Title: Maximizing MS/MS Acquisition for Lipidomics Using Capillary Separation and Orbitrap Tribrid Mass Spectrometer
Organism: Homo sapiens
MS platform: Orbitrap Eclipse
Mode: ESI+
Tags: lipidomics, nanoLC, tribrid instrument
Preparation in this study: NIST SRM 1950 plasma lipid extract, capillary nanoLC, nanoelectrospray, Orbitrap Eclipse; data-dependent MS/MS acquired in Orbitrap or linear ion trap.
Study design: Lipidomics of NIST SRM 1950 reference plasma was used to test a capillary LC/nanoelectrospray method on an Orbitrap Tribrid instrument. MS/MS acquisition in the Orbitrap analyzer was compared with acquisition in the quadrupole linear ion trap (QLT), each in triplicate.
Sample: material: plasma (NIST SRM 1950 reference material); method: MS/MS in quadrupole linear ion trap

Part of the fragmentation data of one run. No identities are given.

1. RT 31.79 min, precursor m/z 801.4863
(88.0871 16%) / (126.0720 13%) / (183.0670 5%)
(183.8580 100%) / (600.6351 3%) / (783.7650 4%)

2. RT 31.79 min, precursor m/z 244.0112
(54.9000 12%) / (69.0690 55%) / (73.0580 7%)
(82.9741 12%) / (84.0990 7%) / (97.0410 10%)
(100.9931 8%) / (111.1270 9%) / (115.0680 100%)
(123.0250 7%) / (129.1090 8%) / (141.1760 11%)
(143.9700 4%) / (145.0651 5%) / (147.0490 5%)
(159.9671 8%) / (162.0000 24%) / (162.8990 5%)
(189.1740 4%) / (218.0590 11%) / (228.1221 4%)
(229.0030 6%)

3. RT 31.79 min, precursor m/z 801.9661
(87.9641 17%) / (104.8980 7%) / (127.1720 4%)
(183.9170 100%) / (264.2841 4%) / (783.7861 3%)

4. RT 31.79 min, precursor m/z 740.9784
(86.1040 5%) / (162.9741 3%) / (184.0280 100%)
(184.8150 8%) / (185.1411 31%) / (185.9530 10%)
(467.4190 3%) / (509.2070 4%) / (536.0910 10%)
(575.8650 5%)

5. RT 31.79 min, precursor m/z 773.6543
(146.9250 35%) / (184.0791 100%) / (185.0970 19%)
(314.3570 15%) / (315.3410 29%) / (384.7961 3%)
(474.2660 3%) / (510.9670 4%) / (570.5341 22%)
(578.9921 3%) / (592.6021 62%) / (716.5421 38%)

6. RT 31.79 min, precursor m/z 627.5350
(67.0000 12%) / (71.0190 12%) / (80.9641 19%)
(85.0670 10%) / (91.0370 14%) / (92.9860 10%)
(95.0360 25%) / (97.1190 14%) / (119.0680 12%)
(121.0810 9%) / (133.1280 11%) / (147.1500 9%)
(203.1021 12%) / (221.9960 10%) / (225.0310 14%)
(239.1700 10%) / (241.0040 15%) / (296.0751 10%)
(297.0720 10%) / (341.3160 100%) / (395.2560 10%)
(592.5860 10%)

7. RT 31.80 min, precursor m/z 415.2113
(73.0360 6%) / (91.0071 4%) / (111.0120 4%)
(119.0960 100%) / (120.1090 55%) / (123.1371 3%)
(133.1770 3%) / (135.0770 4%) / (215.9760 3%)
(344.8990 4%) / (345.8141 5%)

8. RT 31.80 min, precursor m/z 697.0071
(270.2850 30%) / (311.3621 18%) / (356.6601 10%)
(359.0540 11%) / (384.8110 11%) / (385.7780 15%)
(387.0250 18%) / (400.8110 10%) / (401.6870 12%)
(428.9250 32%) / (443.6890 20%) / (469.8230 13%)
(470.8930 53%) / (485.7541 19%) / (512.9070 60%)
(513.9400 13%) / (526.8440 15%) / (528.0110 47%)
(554.9951 100%) / (555.3060 26%) / (559.8400 15%)
(586.9911 30%)

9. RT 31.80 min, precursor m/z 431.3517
(56.9230 16%) / (71.0170 16%) / (73.0020 12%)
(83.0950 9%) / (85.1130 14%) / (91.0661 12%)
(95.0060 10%) / (133.0810 9%) / (148.9811 10%)
(151.0531 18%) / (164.9601 31%) / (167.0340 100%)
(186.1440 9%) / (193.1320 14%) / (202.9400 17%)
(206.1320 12%) / (207.0220 12%) / (217.1520 11%)
(220.9391 16%) / (360.9750 41%) / (403.2031 10%)
(413.2080 18%)

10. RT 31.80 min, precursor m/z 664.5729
(395.2640 8%) / (439.2640 11%) / (440.2241 14%)
(495.3250 40%) / (496.3130 100%) / (540.8900 4%)
(551.3980 19%) / (552.3511 88%) / (607.4431 5%)
(608.4570 51%) / (647.5861 20%)

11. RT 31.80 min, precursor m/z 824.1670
(86.0980 11%) / (146.9840 6%) / (184.0140 25%)
(619.6730 4%) / (640.6301 21%) / (641.2150 3%)
(641.6600 100%) / (764.7490 12%) / (765.6780 83%)

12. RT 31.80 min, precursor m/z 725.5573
(86.0621 5%) / (146.8480 7%) / (264.3321 13%)
(265.3051 11%) / (362.2371 4%) / (502.6520 4%)
(542.5010 100%) / (601.5580 9%) / (666.5261 64%)
(666.9031 3%)

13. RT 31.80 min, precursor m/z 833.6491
(86.0740 13%) / (146.9021 13%) / (184.0461 95%)
(185.0600 7%) / (628.6040 8%) / (649.6201 6%)
(650.5551 100%) / (651.2150 4%) / (774.5710 44%)

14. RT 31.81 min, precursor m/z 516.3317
(56.9930 4%) / (85.0601 8%) / (87.9660 3%)
(102.0701 100%) / (109.0210 3%) / (119.0740 22%)
(327.3210 13%) / (355.1810 22%) / (404.1681 5%)
(415.1060 4%) / (460.3200 4%) / (481.3381 5%)
(498.2771 3%)

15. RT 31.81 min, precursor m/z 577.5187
(67.0280 47%) / (68.9491 48%) / (70.9860 49%)
(81.0630 100%) / (83.0400 88%) / (85.0821 42%)
(92.9770 17%) / (95.0320 94%) / (99.1250 10%)
(107.1300 12%) / (111.0500 38%) / (121.0360 41%)
(123.0930 35%) / (135.1200 30%) / (137.0730 14%)
(153.0110 17%) / (229.0871 11%) / (236.2580 15%)
(239.2090 59%) / (264.2740 26%) / (265.2281 81%)
(521.3821 11%)

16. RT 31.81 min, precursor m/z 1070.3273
(148.9351 24%) / (239.1550 12%) / (284.8150 44%)
(285.8590 15%) / (286.1780 16%) / (286.8251 16%)
(287.1701 13%) / (298.9480 65%) / (354.9960 100%)
(356.0240 67%) / (356.8951 16%) / (357.2690 22%)
(359.0780 58%) / (359.8320 22%) / (360.2160 10%)
(361.2080 16%) / (371.0900 14%) / (372.9861 17%)
(417.0240 11%) / (428.9821 21%) / (430.3170 11%)
(431.0670 21%)

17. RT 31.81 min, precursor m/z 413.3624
(57.0720 54%) / (69.9831 37%) / (71.0050 89%)
(85.0800 47%) / (95.0621 45%) / (100.0670 21%)
(101.0700 46%) / (109.0901 44%) / (129.0970 37%)
(131.1001 24%) / (132.9601 21%) / (188.9780 51%)
(202.9531 26%) / (227.1541 25%) / (300.9321 89%)
(301.2750 100%) / (307.2711 33%) / (312.6980 45%)
(313.2210 35%) / (355.9070 28%) / (357.7350 66%)
(385.4171 40%)

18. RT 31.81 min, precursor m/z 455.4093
(56.8991 8%) / (68.9390 8%) / (71.0450 11%)
(85.1200 7%) / (109.1200 9%) / (111.0160 8%)
(123.0601 11%) / (129.0850 6%) / (143.0420 6%)
(148.9400 20%) / (158.8351 8%) / (166.9860 12%)
(194.9421 8%) / (202.0261 9%) / (213.0880 13%)
(231.2160 100%) / (285.0070 6%) / (343.3071 6%)
(356.2991 8%) / (384.6760 5%) / (385.6680 7%)
(420.3120 9%)

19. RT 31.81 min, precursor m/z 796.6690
(86.0420 4%) / (184.0681 100%) / (185.1051 15%)
(252.2780 3%) / (264.3110 21%) / (265.3021 13%)
(617.6540 13%) / (619.7210 4%)

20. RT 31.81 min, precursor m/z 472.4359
(69.0251 24%) / (71.0890 32%) / (74.0010 18%)
(87.9810 41%) / (89.0860 23%) / (102.1341 85%)
(167.1241 19%) / (184.0661 19%) / (214.0241 19%)
(222.8671 22%) / (231.2820 92%) / (269.1350 20%)
(338.2100 19%) / (356.7650 100%) / (374.8451 32%)
(401.1480 19%) / (416.4021 27%) / (419.0350 19%)
(430.9711 27%) / (437.3071 28%) / (444.3060 18%)
(455.2860 17%)

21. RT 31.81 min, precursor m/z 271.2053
(54.9740 47%) / (56.9761 67%) / (67.0540 23%)
(69.0051 27%) / (70.9991 33%) / (81.0561 38%)
(83.0570 25%) / (84.9980 38%) / (88.0931 86%)
(95.0560 33%) / (97.0770 25%) / (99.0411 34%)
(109.1081 64%) / (123.1661 30%) / (130.0170 53%)
(141.1050 23%) / (142.1390 100%) / (146.9711 77%)
(211.1370 28%) / (215.2140 35%) / (229.0550 45%)
(253.1961 38%)

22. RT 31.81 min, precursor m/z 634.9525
(250.2610 58%) / (251.0350 57%) / (265.1920 78%)
(282.2271 14%) / (386.0370 23%) / (400.7370 27%)
(401.1260 18%) / (401.9610 17%) / (426.7720 22%)
(427.7560 78%) / (428.3900 19%) / (442.9030 30%)
(468.7141 25%) / (469.7940 90%) / (483.9321 37%)
(484.7410 53%) / (485.5870 18%) / (512.0360 100%)
(527.0820 25%) / (553.9750 49%) / (617.5941 55%)
(618.0250 16%)

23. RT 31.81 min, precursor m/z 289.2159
(54.9610 9%) / (56.8891 16%) / (69.0580 20%)
(81.0791 11%) / (99.0760 100%) / (104.9550 13%)
(108.9850 9%) / (119.1250 10%) / (122.9650 11%)
(132.9630 11%) / (147.0581 14%) / (148.9320 10%)
(158.9201 15%) / (163.0580 10%) / (173.0181 9%)
(177.0281 9%) / (187.0781 15%) / (189.1940 10%)
(203.0891 12%) / (229.0620 11%) / (233.0060 10%)
(271.1770 30%)

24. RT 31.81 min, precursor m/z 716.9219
(184.0760 35%) / (357.6550 27%) / (384.7860 44%)
(385.6570 31%) / (386.0070 29%) / (426.7910 35%)
(427.7710 72%) / (428.2791 23%) / (442.8260 27%)
(469.8690 65%) / (483.7490 25%) / (484.8710 31%)
(510.8781 27%) / (511.8470 100%) / (515.7550 53%)
(522.8340 28%) / (543.9650 30%) / (564.9180 25%)
(565.7210 27%) / (579.8900 66%) / (592.7911 25%)
(607.0471 44%)

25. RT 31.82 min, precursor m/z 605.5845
(68.9720 4%) / (70.9860 5%) / (81.0440 9%)
(83.0441 4%) / (85.1140 3%) / (95.0340 5%)
(97.1060 5%) / (109.1320 8%) / (111.1070 5%)
(121.1070 3%) / (123.1030 3%) / (225.2640 4%)
(253.2310 6%) / (264.2390 7%) / (265.2210 6%)
(272.1930 6%) / (299.2430 100%) / (345.9520 4%)
(346.3571 100%) / (570.6000 92%)

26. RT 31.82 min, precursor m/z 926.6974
(81.0860 5%) / (86.0801 18%) / (95.0741 7%)
(97.1061 4%) / (104.0770 3%) / (109.1421 4%)
(146.9500 20%) / (183.9970 4%) / (306.9160 4%)
(721.6591 13%) / (722.1820 4%) / (743.6670 81%)
(821.5051 4%) / (867.6870 100%)

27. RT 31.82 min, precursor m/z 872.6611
(80.9840 10%) / (86.0520 10%) / (93.0290 8%)
(134.9430 8%) / (147.0650 12%) / (151.0540 40%)
(173.1191 8%) / (184.0401 100%) / (185.0521 15%)
(191.0710 8%) / (245.0970 12%) / (261.1760 12%)
(263.2320 31%) / (339.2101 13%) / (357.1540 24%)
(385.2240 9%) / (403.2220 12%) / (482.2160 11%)
(482.5430 19%) / (689.5940 29%) / (813.6201 36%)
(814.0701 11%)

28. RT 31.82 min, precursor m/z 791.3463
(86.1081 4%) / (184.0540 100%) / (264.2671 12%)
(315.2970 14%) / (733.5950 3%) / (775.3250 3%)

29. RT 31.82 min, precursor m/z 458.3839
(83.0461 6%) / (88.0710 18%) / (88.9960 5%)
(102.1261 8%) / (109.1190 12%) / (119.0930 7%)
(123.0670 6%) / (127.1250 100%) / (133.0730 5%)
(136.1080 5%) / (152.9611 15%) / (169.8930 6%)
(181.1360 38%) / (185.1351 13%) / (198.9851 16%)
(203.2110 40%) / (240.9910 5%) / (308.2770 63%)
(308.7860 6%) / (315.0380 10%) / (396.3430 5%)
(402.1680 5%)

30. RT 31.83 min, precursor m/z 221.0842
(56.9990 4%) / (72.9891 15%) / (75.0400 6%)
(89.0951 4%) / (91.0930 18%) / (92.9980 9%)
(95.1050 5%) / (107.1280 4%) / (121.0421 4%)
(139.0680 4%) / (148.9790 100%) / (163.0710 4%)
(177.0860 7%) / (180.9520 4%) / (209.1370 4%)

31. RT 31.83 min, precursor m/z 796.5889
(86.0931 5%) / (183.9991 100%) / (185.0410 15%)
(252.2450 4%) / (264.2760 21%) / (265.3101 12%)
(617.6201 9%) / (619.6630 5%)

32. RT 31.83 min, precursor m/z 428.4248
(56.9870 13%) / (71.0240 20%) / (72.0001 4%)
(81.0010 5%) / (97.0890 4%) / (121.1281 14%)
(122.0540 6%) / (139.1091 30%) / (140.1550 17%)
(149.1810 3%) / (185.0910 30%) / (186.0981 17%)
(203.1270 100%) / (204.1650 64%)

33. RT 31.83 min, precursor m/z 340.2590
(56.9240 100%) / (68.9551 43%) / (71.0480 31%)
(83.0540 70%) / (83.9890 31%) / (85.0520 24%)
(95.0710 41%) / (97.0570 42%) / (100.1161 59%)
(111.0431 38%) / (123.0090 26%) / (149.1620 38%)
(165.0470 26%) / (182.1880 31%) / (209.1231 31%)
(210.1150 70%) / (213.1770 37%) / (221.0590 23%)
(227.2240 32%) / (249.1840 41%) / (267.0500 31%)
(276.7631 36%)

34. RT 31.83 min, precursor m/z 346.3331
(54.8940 31%) / (56.9770 70%) / (58.9870 20%)
(67.0400 31%) / (68.9540 61%) / (71.1021 21%)
(73.0170 21%) / (81.0180 51%) / (83.0810 39%)
(84.0450 28%) / (87.1100 35%) / (97.1001 39%)
(99.0021 100%) / (102.1380 41%) / (106.9700 30%)
(109.1360 31%) / (111.0220 38%) / (114.0781 29%)
(121.0510 42%) / (135.0341 28%) / (140.9411 23%)
(148.9821 33%)

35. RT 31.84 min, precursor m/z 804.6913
(86.0411 8%) / (146.9500 6%) / (184.0070 100%)
(185.0211 35%) / (186.0560 22%) / (599.5720 4%)
(621.5530 29%) / (745.5651 9%)

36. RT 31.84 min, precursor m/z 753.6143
(86.1151 4%) / (184.1380 100%) / (185.0580 30%)
(186.0681 12%) / (570.5421 6%)

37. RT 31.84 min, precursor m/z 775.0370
(86.1130 3%) / (184.0280 34%) / (185.0780 6%)
(314.3110 52%) / (315.2420 100%) / (383.9230 4%)
(467.9240 5%) / (509.9560 8%) / (513.8600 3%)
(541.8080 5%) / (604.8810 3%) / (715.0461 4%)

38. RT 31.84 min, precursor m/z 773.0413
(148.8940 8%) / (166.9421 8%) / (184.0750 100%)
(221.0741 14%) / (224.8160 7%) / (239.0600 32%)
(296.1460 7%) / (299.9940 6%) / (369.2680 7%)
(381.9701 7%) / (423.8680 7%) / (465.7240 10%)
(480.8960 7%) / (489.8451 7%) / (507.9641 8%)
(511.9880 15%) / (533.9410 9%) / (539.9061 14%)
(575.9090 8%) / (602.9540 6%) / (649.5910 8%)
(713.0250 6%)

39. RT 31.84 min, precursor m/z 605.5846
(68.9600 6%) / (83.0340 6%) / (85.0750 6%)
(97.1290 4%) / (110.0831 7%) / (111.0960 4%)
(123.1030 5%) / (137.0701 4%) / (184.1511 5%)
(202.0650 7%) / (226.0101 4%) / (254.2791 5%)
(264.2941 5%) / (265.1891 5%) / (299.1640 93%)
(300.2250 73%) / (346.2761 50%) / (346.6530 15%)
(347.3990 91%) / (564.9160 8%) / (571.5970 100%)
(588.6281 10%)

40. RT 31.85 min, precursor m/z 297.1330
(56.9771 33%) / (69.0130 20%) / (71.0541 16%)
(73.0580 20%) / (81.0841 23%) / (82.9810 21%)
(91.0820 19%) / (93.0751 11%) / (95.0591 13%)
(109.1021 12%) / (111.1080 8%) / (121.0990 14%)
(123.1000 7%) / (132.9680 7%) / (137.0690 6%)
(225.0410 40%) / (226.0901 14%) / (226.9660 100%)
(228.9850 9%) / (279.2440 9%) / (281.1640 14%)
(283.0150 23%)

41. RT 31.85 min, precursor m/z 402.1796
(91.0881 17%) / (99.0730 100%) / (100.0031 39%)
(129.1031 15%) / (149.1400 15%) / (167.0520 26%)
(168.0900 7%) / (171.0750 31%) / (185.0850 13%)
(221.0920 33%) / (222.0830 43%) / (225.0260 77%)
(225.9671 66%) / (239.0790 39%) / (240.1111 49%)
(295.0650 25%) / (296.0680 57%) / (299.7920 14%)
(300.1660 14%) / (313.8591 8%) / (314.2030 11%)
(385.1460 9%)

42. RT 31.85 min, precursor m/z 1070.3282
(148.9610 16%) / (242.2260 15%) / (285.0380 60%)
(285.8661 51%) / (287.0860 29%) / (298.9651 72%)
(299.9771 21%) / (301.9600 18%) / (344.0020 16%)
(354.7591 35%) / (355.1471 100%) / (356.1310 98%)
(356.9100 37%) / (358.9850 84%) / (359.9791 50%)
(361.1000 42%) / (361.8721 17%) / (371.0780 23%)
(373.1150 24%) / (415.0030 16%) / (429.0230 16%)
(431.1911 17%)

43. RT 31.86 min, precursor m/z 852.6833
(183.9980 100%)

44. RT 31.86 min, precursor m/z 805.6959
(86.0100 12%) / (87.0640 4%) / (146.9921 17%)
(184.0130 95%) / (185.0660 32%) / (186.0740 28%)
(187.0780 4%) / (313.3000 5%) / (495.2530 3%)
(552.2811 6%) / (600.5070 11%) / (608.4260 5%)
(621.6450 14%) / (622.5220 100%) / (664.4681 3%)
(745.4050 3%) / (746.5151 43%) / (805.7010 40%)

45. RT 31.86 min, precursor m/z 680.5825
(381.3130 11%) / (383.3650 15%) / (407.3900 14%)
(439.2751 5%) / (495.3151 71%) / (512.2311 4%)
(551.3630 100%) / (551.9390 4%) / (575.5220 12%)
(607.4720 93%) / (662.6381 6%) / (663.5311 50%)
(680.5760 33%)

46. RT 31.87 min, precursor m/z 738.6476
(184.0510 100%) / (185.0580 32%) / (186.0450 14%)
(313.3321 8%) / (467.2470 4%) / (508.8370 3%)
(535.8831 3%) / (557.5810 5%) / (599.4650 11%)
(681.5140 4%)

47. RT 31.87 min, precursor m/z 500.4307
(55.9121 5%) / (74.0141 100%) / (185.1321 3%)
(203.0601 11%) / (444.2691 4%) / (447.1541 4%)

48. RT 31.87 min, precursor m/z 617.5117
(238.2340 10%) / (239.2160 8%) / (250.3140 100%)
(251.2780 66%) / (252.2040 4%) / (264.2370 28%)
(265.2300 20%) / (268.2450 14%) / (269.2740 13%)
(599.5610 7%)

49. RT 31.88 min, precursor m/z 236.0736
(55.9771 13%) / (56.9880 39%) / (57.9550 10%)
(76.8780 4%) / (87.0150 3%) / (94.9621 48%)
(102.1400 10%) / (104.0301 29%) / (105.0270 11%)
(113.1151 3%) / (133.0670 14%) / (135.0860 7%)
(140.9760 55%) / (143.1730 3%) / (159.1070 3%)
(171.0710 3%) / (179.1501 14%) / (180.1060 40%)
(190.1680 3%) / (218.1110 9%) / (219.0041 100%)
(220.1920 3%)

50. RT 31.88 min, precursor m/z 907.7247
(86.0840 9%) / (124.9440 3%) / (183.9751 100%)
(185.0820 30%) / (186.0891 18%) / (306.0490 4%)

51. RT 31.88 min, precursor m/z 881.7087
(86.0700 9%) / (183.7760 5%) / (184.1060 100%)
(185.1040 35%) / (186.0520 22%) / (764.6100 3%)

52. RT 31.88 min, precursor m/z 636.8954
(238.2290 6%) / (239.2630 6%) / (250.2950 100%)
(251.2440 69%) / (252.2030 9%) / (264.2150 23%)
(265.2281 24%) / (268.2540 12%) / (385.7340 15%)
(400.0831 7%) / (400.6590 8%) / (426.7720 9%)
(427.8830 12%) / (441.9150 10%) / (442.8200 6%)
(469.9650 21%) / (483.9090 8%) / (511.9310 22%)
(526.9481 7%) / (553.9590 16%) / (599.5651 6%)
(617.6281 18%)

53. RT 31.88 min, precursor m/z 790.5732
(184.0661 100%) / (185.0300 24%) / (186.1090 10%)
(666.6570 7%)

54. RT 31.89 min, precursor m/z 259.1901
(54.9330 38%) / (56.9540 33%) / (68.9930 32%)
(95.0781 26%) / (97.1140 18%) / (100.9810 36%)
(109.0571 43%) / (111.0610 59%) / (119.0891 24%)
(123.1020 100%) / (129.0451 38%) / (131.1020 19%)
(135.0480 25%) / (147.0930 25%) / (149.0710 26%)
(159.0371 18%) / (160.9981 19%) / (175.0701 37%)
(199.0051 20%) / (203.0950 22%) / (217.1960 26%)
(241.2700 18%)

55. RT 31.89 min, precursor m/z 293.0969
(56.9871 12%) / (58.9430 6%) / (71.0231 4%)
(81.0581 6%) / (85.0850 3%) / (95.0550 6%)
(101.1021 50%) / (107.0330 3%) / (109.0821 3%)
(123.0230 100%) / (135.1580 4%) / (148.8730 23%)
(163.0240 5%) / (177.0971 7%) / (180.9690 4%)
(193.1920 4%) / (197.1000 9%) / (209.1340 4%)
(257.2650 5%)

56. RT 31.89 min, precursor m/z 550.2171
(149.9871 5%) / (166.9970 5%) / (221.0161 7%)
(222.1001 11%) / (223.1930 8%) / (226.1030 7%)
(227.0211 5%) / (239.0791 12%) / (240.0181 8%)
(241.1301 10%) / (242.0520 5%) / (299.9890 6%)
(301.0950 8%) / (355.9390 7%) / (356.9970 19%)
(384.0070 8%) / (384.7190 100%) / (426.8440 67%)
(441.2310 10%) / (468.9320 41%) / (497.2461 23%)
(510.8820 14%)

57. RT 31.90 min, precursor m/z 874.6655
(85.0610 4%) / (86.1200 14%) / (146.9821 14%)
(184.0580 6%) / (669.7040 14%) / (691.6511 49%)
(815.6420 100%)

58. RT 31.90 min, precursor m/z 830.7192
(86.1141 6%) / (184.0540 100%) / (185.0630 17%)
(185.9841 4%) / (647.5281 16%) / (771.5790 5%)
(830.7100 6%)

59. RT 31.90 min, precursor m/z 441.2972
(56.9811 4%) / (81.1091 4%) / (95.1030 4%)
(97.0570 3%) / (98.9940 100%) / (111.0690 4%)
(135.1461 3%) / (159.0331 8%) / (180.9661 4%)
(199.1301 3%) / (265.2220 3%) / (315.1570 7%)
(329.1990 4%) / (352.1770 42%) / (381.2641 12%)
(385.1810 7%)

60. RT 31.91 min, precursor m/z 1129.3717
(91.0320 14%) / (104.1120 10%) / (148.9450 17%)
(221.0521 17%) / (223.0341 13%) / (225.8330 10%)
(239.0730 14%) / (240.1421 15%) / (284.9790 25%)
(286.0461 28%) / (299.0461 38%) / (340.9730 27%)
(355.0001 100%) / (355.3690 13%) / (355.8820 63%)
(358.9800 40%) / (359.4211 22%) / (359.9241 27%)
(416.1110 12%) / (428.9100 13%) / (782.5920 10%)
(1070.2290 12%)

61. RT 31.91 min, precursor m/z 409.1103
(56.9420 10%) / (69.0420 11%) / (70.9880 10%)
(73.9820 5%) / (81.0590 6%) / (83.0480 7%)
(94.9760 16%) / (101.0140 4%) / (104.9541 4%)
(107.0500 7%) / (109.0700 14%) / (149.1550 4%)
(160.9270 4%) / (229.0390 100%) / (231.0411 7%)
(265.0300 4%) / (270.9030 75%) / (349.0640 7%)
(357.0340 6%) / (357.7771 5%) / (373.1631 7%)
(391.0891 5%)

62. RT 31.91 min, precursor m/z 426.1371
(56.9761 8%) / (58.9460 8%) / (85.0980 8%)
(97.0770 5%) / (99.0980 6%) / (100.9690 26%)
(203.0490 6%) / (209.2130 9%) / (228.9000 100%)
(271.0660 60%) / (289.0800 8%) / (311.2291 7%)
(348.9770 15%) / (354.6990 7%) / (355.1270 9%)
(355.7780 93%) / (358.2601 4%) / (370.1090 7%)
(384.1931 7%) / (391.1890 5%) / (397.8660 4%)
(409.1660 5%)

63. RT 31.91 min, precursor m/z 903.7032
(184.0130 100%) / (185.1130 18%) / (619.4330 21%)
(720.6021 4%) / (843.6290 8%) / (844.5961 4%)
